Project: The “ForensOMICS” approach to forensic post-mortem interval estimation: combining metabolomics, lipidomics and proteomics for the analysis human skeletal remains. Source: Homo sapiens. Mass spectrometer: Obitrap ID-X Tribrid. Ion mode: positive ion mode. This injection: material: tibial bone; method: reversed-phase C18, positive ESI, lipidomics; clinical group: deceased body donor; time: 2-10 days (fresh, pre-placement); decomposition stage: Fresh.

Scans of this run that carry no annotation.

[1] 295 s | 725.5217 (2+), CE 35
Abundant, over 50%: 133.086, 173.455, 173.465, 177.112. Less abundant, 10 to 50%: 131.070, 199.125, 221.139, 341.343, 385.370, 580.206, 591.372, 717.009, 725.519, 836.204, 916.569, 917.565, 1036.774, 1049.654, 1169.849, 1213.885, 1385.028. Low abundance, up to 10%: 155.100.

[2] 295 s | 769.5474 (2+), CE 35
Abundant, over 50%: 133.086, 173.462. Less abundant, 10 to 50%: 177.112, 199.126, 221.139, 249.125, 341.343, 565.385, 636.221, 769.548, 1004.619, 1126.441, 1257.900, 1286.026, 1344.948. Low abundance, up to 10%: 151.814, 157.794, 167.533, 212.363, 218.126, 240.432.

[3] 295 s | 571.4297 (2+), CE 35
Abundant, over 50%: 133.086, 173.457. Less abundant, 10 to 50%: 134.089, 147.334, 147.342, 147.353, 147.364, 147.372, 164.963, 173.466, 177.112, 184.159, 221.138, 229.019, 248.540, 302.740, 331.540, 355.888, 404.562, 818.113, 903.169, 949.734.

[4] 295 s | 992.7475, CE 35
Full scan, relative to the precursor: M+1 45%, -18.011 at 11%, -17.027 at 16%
Abundant, over 50%: 240.100, 250.881, 293.213, 788.336, 797.000, 977.721. Less abundant, 10 to 50%: 107.085, 119.027.

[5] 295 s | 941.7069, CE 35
Abundant, over 50%: 941.700. Less abundant, 10 to 50%: 211.956, 362.203, 533.768, 677.227, 720.759, 782.599, 912.536. Low abundance, up to 10%: 97.955, 101.948, 114.949, 138.082, 159.887.

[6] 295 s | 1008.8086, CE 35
Abundant, over 50%: 133.086. Less abundant, 10 to 50%: 117.091, 180.133, 210.108, 214.758, 290.044, 313.311, 397.828, 615.501, 704.752, 777.427, 812.998, 836.080, 912.673, 991.712.

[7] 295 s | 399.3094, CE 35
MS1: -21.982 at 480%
Abundant, over 50%: 399.309. Less abundant, 10 to 50%: 101.060. Low abundance, up to 10%: 64.944, 71.086, 110.029, 129.055, 147.066, 265.874.

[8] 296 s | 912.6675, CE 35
Abundant, over 50%: 912.661. Less abundant, 10 to 50%: 95.086, 101.073, 135.903, 149.124, 153.924, 214.168, 448.656, 755.531, 799.117. Low abundance, up to 10%: 97.133.

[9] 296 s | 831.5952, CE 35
Abundant, over 50%: 831.594. Less abundant, 10 to 50%: 184.074. Low abundance, up to 10%: 97.101, 189.045, 273.126, 291.887, 333.029, 409.949.

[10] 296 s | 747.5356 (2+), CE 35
Abundant, over 50%: 133.086. Less abundant, 10 to 50%: 147.355, 173.458, 177.112, 221.139, 265.164, 341.342, 730.539, 747.543, 960.592. Low abundance, up to 10%: 134.090, 147.365, 199.126, 229.652, 283.175, 385.370, 739.527, 872.548, 1048.643, 1124.825, 1256.908, 1257.898.

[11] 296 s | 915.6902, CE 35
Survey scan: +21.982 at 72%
Abundant, over 50%: 915.687. Low abundance, up to 10%: 116.947, 138.121, 140.875, 148.152, 159.818, 190.994, 290.261, 353.231, 365.220, 489.186, 677.310, 842.560.

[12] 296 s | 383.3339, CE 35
Abundant, over 50%: 164.920, 383.333. Less abundant, 10 to 50%: 73.072, 118.895, 190.869.

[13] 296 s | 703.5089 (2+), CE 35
Abundant, over 50%: 133.086, 173.458. Less abundant, 10 to 50%: 177.112, 221.139. Low abundance, up to 10%: 126.654, 128.119, 131.070, 134.090, 136.431, 154.380, 185.925, 186.479, 199.126, 201.850, 230.153, 264.543, 309.191, 310.194, 437.230, 815.979, 946.127, 1083.851.

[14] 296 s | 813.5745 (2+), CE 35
Abundant, over 50%: 173.463, 177.112, 813.582. Less abundant, 10 to 50%: 147.315, 147.335, 147.344, 147.354, 147.364, 147.373, 173.454, 184.074, 221.139, 227.128, 265.164, 300.986, 341.343, 377.408, 414.820, 458.818, 497.580, 660.003, 805.562.

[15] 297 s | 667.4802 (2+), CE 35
Abundant, over 50%: 133.086, 173.462. Less abundant, 10 to 50%: 173.453, 177.112, 221.139, 243.152, 309.191, 313.310, 872.541, 916.560. Low abundance, up to 10%: 199.125, 221.640, 229.651, 241.786, 353.219, 658.972, 659.471, 855.516, 1143.975, 1184.841, 1280.598, 1317.747.

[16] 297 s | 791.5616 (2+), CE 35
Abundant, over 50%: 133.086, 173.458, 177.112. Less abundant, 10 to 50%: 221.138, 341.343. Low abundance, up to 10%: 199.125, 202.941, 243.152, 309.192, 375.619, 397.194, 397.246, 536.561, 783.544, 812.396, 960.604, 1089.483, 1125.828, 1212.868, 1256.894, 1300.936, 1345.958.

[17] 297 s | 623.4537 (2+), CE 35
Abundant, over 50%: 133.086, 173.458. Less abundant, 10 to 50%: 117.091, 177.112, 221.138, 309.191, 313.312, 353.219, 916.565. Low abundance, up to 10%: 125.833, 185.515, 199.125, 255.529, 295.444, 357.339, 367.560, 397.242, 588.471, 872.539, 961.321, 1014.799, 1102.616.

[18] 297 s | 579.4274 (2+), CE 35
Abundant, over 50%: 133.086, 173.459, 177.112. Less abundant, 10 to 50%: 117.091, 147.345, 147.355, 147.366, 147.376, 147.384, 199.125, 221.139, 357.338, 724.441, 740.465, 879.376. Low abundance, up to 10%: 111.913, 124.080, 147.335, 164.078, 169.542, 253.508, 261.163.

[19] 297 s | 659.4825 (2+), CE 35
Abundant, over 50%: 133.086, 173.463. Less abundant, 10 to 50%: 173.454, 177.112, 193.546, 207.107, 221.139, 223.156, 224.596, 243.152, 265.164, 341.344, 362.088, 432.267, 734.137, 965.779, 1082.854. Low abundance, up to 10%: 117.091, 119.982, 201.972, 222.670, 287.255.

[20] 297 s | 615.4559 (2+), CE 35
Abundant, over 50%: 133.086, 173.461. Less abundant, 10 to 50%: 177.112, 221.138, 243.152, 341.343, 577.180, 598.462, 784.502. Low abundance, up to 10%: 117.091, 190.314, 192.042, 199.125, 254.722, 264.162, 284.414, 397.246, 437.727, 440.204, 490.758, 638.878, 723.440.

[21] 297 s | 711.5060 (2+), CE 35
Abundant, over 50%: 133.086, 173.455, 173.465. Less abundant, 10 to 50%: 166.783, 171.059, 177.112, 197.099, 295.316, 339.393, 499.820, 828.564, 970.654, 1060.600, 1228.877.

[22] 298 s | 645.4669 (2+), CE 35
Abundant, over 50%: 133.086, 173.459. Less abundant, 10 to 50%: 177.112, 199.126, 221.139, 313.311, 353.218, 357.337, 459.282, 460.285, 784.495, 1096.805. Low abundance, up to 10%: 117.091, 227.895, 234.999, 395.473, 409.937, 416.358, 563.881, 637.456, 718.523, 1052.760.

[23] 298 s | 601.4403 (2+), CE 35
Abundant, over 50%: 133.086, 173.463. Less abundant, 10 to 50%: 117.091, 147.338, 147.348, 147.356, 147.367, 147.376, 173.454, 177.112, 217.575, 221.139, 235.315, 271.951, 284.837, 357.337, 493.675, 568.334, 866.359, 883.396, 1038.301, 1128.605.

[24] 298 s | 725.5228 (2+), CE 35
Abundant, over 50%: 133.086. Less abundant, 10 to 50%: 173.460, 177.112, 199.126, 221.139, 341.342, 385.369, 717.512. Low abundance, up to 10%: 229.652, 265.165, 283.176, 353.218, 397.245, 717.006, 725.522, 872.542, 916.570, 1004.620, 1124.820, 1125.833, 1169.857, 1212.879.

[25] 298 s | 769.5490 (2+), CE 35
Abundant, over 50%: 133.086, 177.112. Less abundant, 10 to 50%: 131.070, 147.350, 147.360, 173.462, 221.139, 251.666, 341.342, 353.218, 385.370, 761.536, 769.548. Low abundance, up to 10%: 199.125, 309.192, 916.571, 961.591, 1004.628, 1092.687, 1124.823, 1213.896, 1344.943.

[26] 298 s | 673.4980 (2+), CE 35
Abundant, over 50%: 673.501. Less abundant, 10 to 50%: 133.086, 173.461. Low abundance, up to 10%: 120.536, 127.281, 128.386, 145.492, 160.413, 177.113, 184.931, 211.556, 254.198, 304.626, 343.960, 460.284, 495.282, 573.459, 807.428, 1119.032, 1300.928, 1301.932.

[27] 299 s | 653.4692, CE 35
Abundant, over 50%: 653.477. Less abundant, 10 to 50%: 89.060, 133.086, 259.170, 317.209. Low abundance, up to 10%: 101.114, 102.068, 121.029, 123.903, 123.909, 177.112, 191.110, 221.135, 377.317, 396.920, 590.486, 645.569.

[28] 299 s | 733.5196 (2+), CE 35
Abundant, over 50%: 133.086, 173.461. Less abundant, 10 to 50%: 177.113, 221.139, 313.311, 725.506, 1140.814. Low abundance, up to 10%: 131.071, 155.099, 161.117, 199.126, 229.652, 265.165, 441.268, 546.125, 659.122, 725.007, 784.494, 929.158, 929.282, 960.597, 1162.432.

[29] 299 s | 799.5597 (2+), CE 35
Abundant, over 50%: 133.086, 173.458, 184.074, 799.568. Less abundant, 10 to 50%: 147.355, 147.365, 147.375, 177.112, 201.612, 221.138, 230.367, 245.792, 309.191, 313.310, 543.330, 564.242, 674.075, 681.033, 717.275, 1141.823, 1421.458, 1509.542.

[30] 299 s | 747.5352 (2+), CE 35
Abundant, over 50%: 133.086, 173.456, 173.465. Less abundant, 10 to 50%: 160.929, 177.112, 382.461, 563.908. Low abundance, up to 10%: 139.248, 147.779, 160.176.
